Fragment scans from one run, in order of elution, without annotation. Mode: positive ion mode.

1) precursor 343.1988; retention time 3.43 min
ProductMz = 84.0823,95.0845,99.0441,102.0925,123.1169,143.0951,145.0491,162.0780,202.1065,203.1108,228.1208,243.1444,324.2134
height = 462,334,432,523,2001,701,4775,799,9999,909,511,663,743

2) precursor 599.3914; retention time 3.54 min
ProductMz = 102.0913,103.0927,123.1161,184.1704,202.1113,216.1222,217.1234,298.2015,299.1987,385.2698,386.2663,416.2296,567.3732,599.3903
height = 3259,441,1484,848,619,3293,424,1384,541,2154,664,452,1200,9999

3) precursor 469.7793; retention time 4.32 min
ProductMz = 89.0588,102.0686,133.0849,177.1143
height = 6197,2659,9999,4880

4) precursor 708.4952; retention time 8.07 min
ProductMz = 707.4875,708.4140,708.4964
height = 9999,551,3740

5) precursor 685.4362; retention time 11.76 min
ProductMz = 683.4219,685.4374
height = 98,9999

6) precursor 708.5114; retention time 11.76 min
ProductMz = 439.2014,440.2039,495.2655,496.2732,497.2700,551.3314,552.3305,553.3344,607.3935,608.2881,608.3925,609.4028,663.4534,664.4597,665.4600,708.5052
height = 946,286,6113,1390,532,8632,3581,505,9999,289,4419,632,8793,3835,1083,392

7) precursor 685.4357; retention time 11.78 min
ProductMz = 683.4282,685.4366
height = 53,9999

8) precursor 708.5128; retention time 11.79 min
ProductMz = 439.2049,440.2085,495.2669,496.2720,497.2768,551.3265,552.2764,552.3321,553.3305,607.3914,608.3932,609.3906,663.3619,663.4545,664.4543,665.4547,708.5049
height = 1465,311,7397,1798,496,9999,281,4182,948,9804,3896,793,301,8256,3708,1144,274

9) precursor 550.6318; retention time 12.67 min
ProductMz = 550.6302
height = 9999

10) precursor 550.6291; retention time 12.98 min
ProductMz = 550.5439,550.6297
height = 282,9999

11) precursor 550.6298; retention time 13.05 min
ProductMz = 550.6299
height = 9999

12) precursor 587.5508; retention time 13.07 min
ProductMz = 585.4717,587.5476
height = 182,9999

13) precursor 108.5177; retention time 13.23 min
ProductMz = 57.9374,72.9399,87.0045,88.0046,90.9471,97.0093,99.9484,101.9478,102.9563,106.0140
height = 5576,2632,1578,1793,4079,5048,9999,4687,3108,2632

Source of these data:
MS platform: maXis
Run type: blank
Method: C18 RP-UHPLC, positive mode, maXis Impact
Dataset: GFOP - Food - Plate8 normalLQ
MassIVE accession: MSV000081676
